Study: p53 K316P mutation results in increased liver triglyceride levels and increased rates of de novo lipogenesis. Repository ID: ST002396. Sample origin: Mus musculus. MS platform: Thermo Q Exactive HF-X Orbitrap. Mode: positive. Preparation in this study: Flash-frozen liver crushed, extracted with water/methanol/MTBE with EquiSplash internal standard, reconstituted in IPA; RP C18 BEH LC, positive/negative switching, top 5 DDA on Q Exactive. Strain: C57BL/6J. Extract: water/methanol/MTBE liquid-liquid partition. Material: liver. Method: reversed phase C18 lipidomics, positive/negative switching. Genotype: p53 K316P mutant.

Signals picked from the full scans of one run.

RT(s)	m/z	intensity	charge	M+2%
150	661.4507	4.1e5	-	-
151	494.3243	1.8e7	1	5
151	281.2477	1.5e6	1	-
151	339.3007	9.2e5	-	-
151	516.3070	7.4e5	1	-
151	503.3325	5.0e5	-	-
151	657.5051	4.8e5	-	-
151	334.2716	4.7e5	-	-
153	424.3422	7.4e6	1	4
153	634.4528	5.2e6	1	12
153	324.2898	1.6e6	1	-
153	442.3528	4.9e5	-	-
153	649.5125	4.5e5	-	-
153	617.4259	4.2e5	-	-
153	646.4863	4.2e5	-	-
154	542.3222	8.3e6	1	-
154	558.2960	1.7e6	1	15
154	348.2875	1.5e6	1	-
154	483.2489	1.2e6	1	-
154	1039.6728	6.6e5	1	-
154	529.3745	6.2e5	-	-
154	642.2479	4.3e5	1	-
154	574.2591	4.2e5	1	-
155	570.3562	2.2e6	1	-
155	502.3291	1.6e6	-	-
155	568.5050	5.1e5	-	-
155	296.2950	4.4e5	-	-
156	590.4267	4.9e6	1	7
156	502.2933	2.5e6	1	7
156	361.2738	1.5e6	1	-
156	645.4831	1.1e6	-	-
156	504.3859	9.7e5	-	-
156	524.2754	4.1e5	-	-
158	399.3947	4.9e5	-	-
158	573.4006	4.6e5	-	-
159	346.2718	3.0e6	1	-
160	546.4002	3.7e6	1	7
160	366.3369	8.4e5	1	-
160	302.2456	4.0e5	-	-
161	503.3821	3.0e6	-	-
163	502.3741	2.4e6	-	-
163	337.2738	7.6e5	-	-
163	485.3475	6.1e5	1	-
163	491.3827	5.0e5	-	-
163	519.3568	4.7e5	-	-
164	478.2934	9.0e5	1	-
166	441.3216	4.4e5	1	-
167	458.3480	1.1e6	1	-
167	463.3035	4.8e5	1	-
171	482.3250	2.1e6	1	5
171	450.3585	7.6e5	1	-
172	546.3565	7.7e6	1	6
172	282.2795	3.9e6	1	-
172	419.2773	7.2e5	-	-
172	300.2901	4.2e5	-	-
179	278.2482	3.1e6	1	-
179	261.2216	1.5e6	1	-
181	508.3410	9.4e5	1	-
182	531.2753	6.2e5	-	-
183	999.4901	1.3e6	1	33
183	365.1940	7.5e5	1	-
183	250.1780	7.3e5	-	-
185	971.4944	4.0e5	1	33
187	341.2686	3.9e5	-	-
189	400.3424	1.4e7	1	3
189	491.2487	5.4e5	-	-
191	284.2948	5.4e5	-	-
191	228.1961	5.2e5	-	-
191	635.5038	4.3e5	-	-
193	376.3189	1.7e6	-	-
193	629.4862	1.7e6	-	-
193	517.3984	1.5e6	1	-
193	661.4769	9.8e5	-	-
193	476.3732	9.5e5	-	-
193	630.4689	7.7e5	-	-
193	619.4656	5.3e5	-	-
194	228.2322	2.0e7	1	-
194	864.5305	4.0e6	1	17
194	572.3717	1.1e6	-	-
194	336.3260	8.7e5	-	-
194	418.3295	5.1e5	-	-
194	371.3272	4.7e5	-	-
195	218.7041	9.8e5	-	-
197	426.3577	1.7e7	1	4
197	342.3366	1.2e6	1	-
197	256.2998	7.2e5	-	-
197	652.5124	5.1e5	-	-
197	608.2167	4.2e5	-	-
197	453.1437	4.2e5	-	-
197	358.3680	3.9e5	-	-
198	283.2632	8.4e5	-	-
198	377.3225	4.9e5	-	-
200	560.3113	9.1e5	-	-
200	587.4770	6.8e5	-	-
200	594.3752	6.2e5	-	-
200	674.5070	5.3e5	-	-
200	433.3794	4.4e5	-	-
201	641.5100	1.3e6	1	-
201	485.2637	9.5e5	-	-
201	662.2961	7.7e5	-	-
202	524.3616	5.3e6	-	-
202	544.3377	4.0e6	1	-
202	551.3819	2.5e6	1	-
202	504.3448	1.8e6	-	-
202	623.4999	9.7e5	-	-
202	512.4167	6.2e5	-	-
202	663.2457	5.9e5	-	-
204	534.2960	1.2e7	1	9
204	1017.6880	6.2e6	1	18
204	218.6993	1.5e6	-	-
204	596.2632	1.4e6	-	-
204	1039.6706	1.2e6	1	-
204	1103.5507	1.1e6	-	-
204	523.3008	9.9e5	-	-
204	1044.5880	9.8e5	-	-
204	707.5188	8.1e5	-	-
204	365.2778	7.2e5	-	-
204	576.4992	6.0e5	-	-
204	371.3274	4.8e5	-	-
204	561.3163	4.7e5	-	-
204	515.3128	4.1e5	-	-
205	478.3295	1.8e7	1	4
205	459.2484	1.2e7	1	5
205	1013.6546	9.7e6	1	14
205	1154.6208	3.7e6	1	17
205	1024.7325	3.5e6	1	21
205	313.2737	3.1e6	1	-
205	352.3209	2.0e6	1	-
205	618.2464	1.8e6	1	-
205	335.2944	1.4e6	-	-
205	1045.5916	1.3e6	-	-
205	1132.6388	1.3e6	1	-
205	502.3476	1.2e6	-	-
205	218.6952	1.1e6	-	-
205	1019.1366	1.1e6	-	-
205	258.1102	1.1e6	-	-
205	550.2593	9.6e5	-	-
205	378.3365	7.7e5	-	-
205	637.6009	6.6e5	-	-
205	286.3106	6.1e5	-	-
205	341.1779	4.1e5	-	-
207	254.2479	2.8e7	1	-
207	890.5461	1.8e7	1	20
207	507.4877	2.2e6	1	-
207	374.3032	2.0e6	-	-
207	237.2214	1.4e6	-	-
207	219.2109	1.1e6	-	-
207	641.3002	1.1e6	-	-
207	309.2787	1.0e6	-	-
207	525.3651	9.3e5	-	-
207	580.2932	7.5e5	-	-
207	444.3686	6.7e5	-	-
207	570.4563	6.1e5	-	-
207	453.1442	5.7e5	-	-
207	1093.7663	4.8e5	-	-
208	697.3621	2.2e7	1	11
208	1290.6315	2.1e7	1	28
208	1273.6046	1.7e7	1	27
208	700.3139	1.7e7	1	11
208	738.4260	1.6e7	1	13
208	675.2611	1.1e7	1	15
208	525.1807	5.7e6	1	-
208	393.0863	3.9e6	1	-
208	682.3640	2.6e6	1	-
208	368.3523	2.5e6	1	-
208	1291.1337	2.3e6	-	-
208	678.3323	2.2e6	1	-
208	710.3952	2.1e6	1	-
208	1311.5610	1.6e6	1	-
208	337.0236	1.4e6	-	-
208	972.9822	8.6e5	-	-
208	282.2793	7.0e5	-	-
208	911.4360	4.9e5	-	-
209	1295.5870	1.7e7	1	33
209	724.4101	1.7e7	1	8
209	681.3433	4.9e6	-	-
209	696.3808	3.5e6	-	-
209	1926.9282	2.7e6	1	-
209	1931.8853	2.7e6	1	72
209	736.4095	2.3e6	1	-
209	1609.7859	1.8e6	-	-
209	1294.1110	1.7e6	-	-
209	633.5176	1.6e6	-	-
209	695.3565	1.4e6	-	-
209	1293.1087	1.2e6	-	-
209	684.3398	1.2e6	1	-
209	634.4998	1.1e6	1	-
209	977.4362	9.2e5	-	-
209	668.3465	8.6e5	-	-
209	975.4602	7.5e5	-	-
209	625.5161	5.7e5	-	-
211	452.3736	3.5e6	1	-
211	663.4929	3.0e6	1	-
211	632.4841	1.0e6	1	-
211	511.3892	9.9e5	-	-
211	1296.0910	8.7e5	-	-
211	878.5454	7.3e5	-	-
211	347.3370	4.0e5	-	-
212	631.5028	4.0e6	1	-
212	528.3932	3.9e6	-	-
212	916.5618	3.7e6	1	18
212	630.4703	7.6e5	-	-
212	608.4856	5.8e5	-	-
212	567.3551	4.9e5	-	-
212	606.4697	4.7e5	-	-
212	679.4644	4.6e5	-	-
212	365.1059	3.9e5	-	-
213	526.4310	6.5e5	-	-
215	533.5048	1.1e6	1	-
216	454.2930	7.4e6	1	4
216	476.2749	9.8e5	-	-
216	498.2574	5.6e5	-	-
216	436.2826	4.4e5	-	-
217	643.5149	5.0e5	-	-
219	242.2481	5.2e6	1	-
223	487.3531	5.8e6	1	4
223	346.3335	1.4e6	-	-
223	509.3348	9.0e5	-	-
223	486.3461	4.0e5	-	-
224	559.5207	3.1e6	1	8
224	302.2458	1.4e6	1	-
224	531.3172	4.9e5	1	-
224	445.3408	4.1e5	-	-
226	280.2639	2.8e7	1	2
226	263.2374	1.0e7	1	2
226	480.3093	4.4e6	1	4
226	245.2267	3.8e6	1	-
226	286.2721	2.2e6	1	-
226	339.2899	1.2e6	1	-
226	502.2915	6.8e5	1	-
227	548.3720	2.7e6	1	-
227	540.3670	5.6e5	1	-
228	563.2665	8.6e5	1	-
228	478.3899	5.2e5	1	-
235	408.2937	4.8e5	1	-
236	547.5206	6.4e5	1	-
239	482.3612	2.9e6	1	5
241	583.3249	5.1e5	1	-
243	510.3563	9.2e6	1	5
243	644.4964	6.9e5	-	-
243	341.3055	5.5e5	1	-
244	268.2638	6.5e6	1	2
244	535.5206	4.2e5	1	-
244	306.2794	4.1e5	-	-
247	508.3773	9.5e5	1	-
249	536.3718	4.5e5	1	-
250	540.4476	4.5e5	-	-
251	620.4100	4.1e5	1	-
252	358.3684	6.2e6	1	3
254	658.5113	3.9e5	1	-
255	1031.4953	1.1e6	1	39
259	435.3951	1.0e6	1	-
264	428.3739	1.0e7	1	4
266	298.3470	3.3e6	1	-
267	250.1780	6.6e5	-	-
267	1020.7789	3.9e5	-	-
269	454.3893	8.3e6	1	5
269	511.5202	2.8e6	1	-
269	303.2981	5.3e5	-	-
269	413.2664	4.8e5	-	-
270	1112.4713	1.4e6	1	96
270	1100.4553	1.3e6	1	36
270	1098.4552	1.1e6	1	-
270	262.2716	6.3e5	-	-
270	1202.5767	5.6e5	-	-
270	1195.9078	4.4e5	-	-
271	297.2900	1.6e6	-	-
271	590.4751	1.4e6	1	-
271	1122.4993	5.8e5	-	-
271	964.7141	4.3e5	-	-
273	370.3679	1.3e6	-	-
273	832.6371	4.2e5	-	-
274	537.5354	1.1e7	1	6
274	284.3311	9.7e6	1	-
274	588.4594	2.1e6	1	-
274	316.3210	1.2e6	-	-
274	862.6463	4.3e5	-	-
276	1107.7876	9.9e5	-	-
276	406.3682	9.8e5	-	-
276	446.3607	7.9e5	-	-
276	1186.8472	7.1e5	-	-
276	648.5016	7.0e5	-	-
276	338.3419	6.6e5	-	-
276	600.4691	5.7e5	-	-
277	288.2873	1.3e7	1	-
277	374.3631	1.6e6	-	-
277	396.3833	8.2e5	-	-
277	771.6417	7.1e5	-	-
277	585.5335	6.4e5	-	-
277	449.3737	6.2e5	-	-
277	549.4701	5.1e5	-	-
278	372.1752	9.9e5	-	-
278	205.1951	8.0e5	-	-
278	404.3135	7.4e5	-	-
278	591.5086	5.9e5	-	-
278	786.6335	5.7e5	-	-
278	742.6065	5.4e5	-	-
278	609.5209	5.4e5	-	-
278	784.6167	4.8e5	-	-
278	258.2785	4.0e5	-	-
280	270.3156	1.9e6	-	-
280	636.5171	1.4e6	1	-
280	992.3999	1.4e6	1	72
280	290.2689	1.2e6	-	-
280	366.2318	1.2e6	-	-
280	973.3592	9.1e5	-	-
280	740.5918	7.1e5	-	-
280	423.2308	6.5e5	-	-
280	1232.6055	5.4e5	-	-
280	429.2878	4.9e5	-	-
280	327.3816	4.8e5	-	-
281	268.2634	4.3e6	1	-
281	480.4045	2.8e6	1	-
281	913.4508	2.7e6	1	44
281	624.2950	1.1e6	-	-
281	209.1898	7.4e5	-	-
281	341.3974	7.0e5	-	-
281	608.3241	6.6e5	-	-
281	274.2739	6.5e5	-	-
281	558.4880	5.4e5	-	-
283	506.3606	9.6e6	1	-
283	314.3416	5.8e6	1	-
283	1498.7388	4.4e6	1	-
283	487.2799	3.1e6	1	-
283	1571.1015	2.8e6	1	-
283	1069.7151	2.8e6	1	-
283	647.5000	2.0e6	-	-
283	1022.3703	1.9e6	1	-
283	218.6981	1.6e6	-	-
283	616.5128	1.5e6	-	-
283	1976.7501	1.5e6	1	-
283	1278.6067	1.4e6	1	-
283	548.4678	1.1e6	-	-
283	532.4725	1.0e6	-	-
283	324.3260	8.5e5	-	-
283	1100.6469	7.9e5	1	-
283	1136.8621	7.6e5	-	-
283	1230.5969	7.1e5	-	-
283	551.3305	6.6e5	-	-
283	614.2659	6.0e5	-	-
284	247.2420	2.4e7	1	-
284	546.3531	1.7e7	1	6
284	304.2610	1.1e7	1	-
284	240.2321	6.7e6	1	-
284	226.2165	6.5e6	1	-
284	212.2009	4.8e6	1	-
284	562.3272	4.3e6	1	-
284	382.2038	3.4e6	1	-
284	240.2686	3.1e6	-	-
284	264.2685	2.1e6	-	-
284	637.3409	1.8e6	1	-
284	218.7050	1.8e6	-	-
284	1021.3701	1.4e6	-	-
284	974.3642	1.4e6	-	-
284	1073.7509	1.2e6	1	-
284	578.2904	1.0e6	-	-
284	1256.6446	9.4e5	1	-
284	623.2879	7.7e5	-	-
284	228.1961	7.6e5	-	-
284	995.4022	7.3e5	-	-
284	223.2056	7.2e5	-	-
284	744.5841	6.2e5	-	-
286	653.2825	2.7e6	1	-
286	388.3940	1.6e6	-	-
286	646.2783	1.3e6	-	-
286	530.3794	7.5e5	-	-
286	574.4830	6.0e5	-	-
286	1369.0297	5.3e5	-	-
287	550.3868	6.6e6	1	-
287	396.2560	1.2e6	-	-
287	433.3790	7.4e5	-	-
287	1078.8209	5.7e5	-	-
288	589.4924	1.4e6	-	-
288	287.2863	1.0e6	-	-
288	459.3560	8.6e5	-	-
290	634.4986	8.5e5	1	-
290	318.2404	8.0e5	1	-
290	644.4955	4.6e5	-	-
290	730.5678	4.6e5	-	-
291	569.5598	1.2e6	-	-
291	280.0969	6.3e5	-	-
293	768.6226	1.5e6	1	-
294	611.4762	1.9e6	1	-
294	784.6186	5.4e5	-	-
294	766.6107	5.0e5	-	-
294	575.2843	4.6e5	-	-
294	1140.8209	4.5e5	1	-
294	447.3561	4.4e5	-	-
294	430.3895	4.2e5	-	-
294	603.4734	4.1e5	-	-
294	1079.8254	3.9e5	-	-
296	754.6070	7.7e5	-	-
296	596.5252	4.7e5	1	-
296	919.5805	4.6e5	-	-
296	536.2437	4.6e5	-	-
296	600.4692	4.3e5	-	-
297	482.3244	1.7e7	1	4
297	617.5229	1.1e7	1	7
297	615.5075	4.9e6	-	-
297	341.3051	4.3e6	1	-
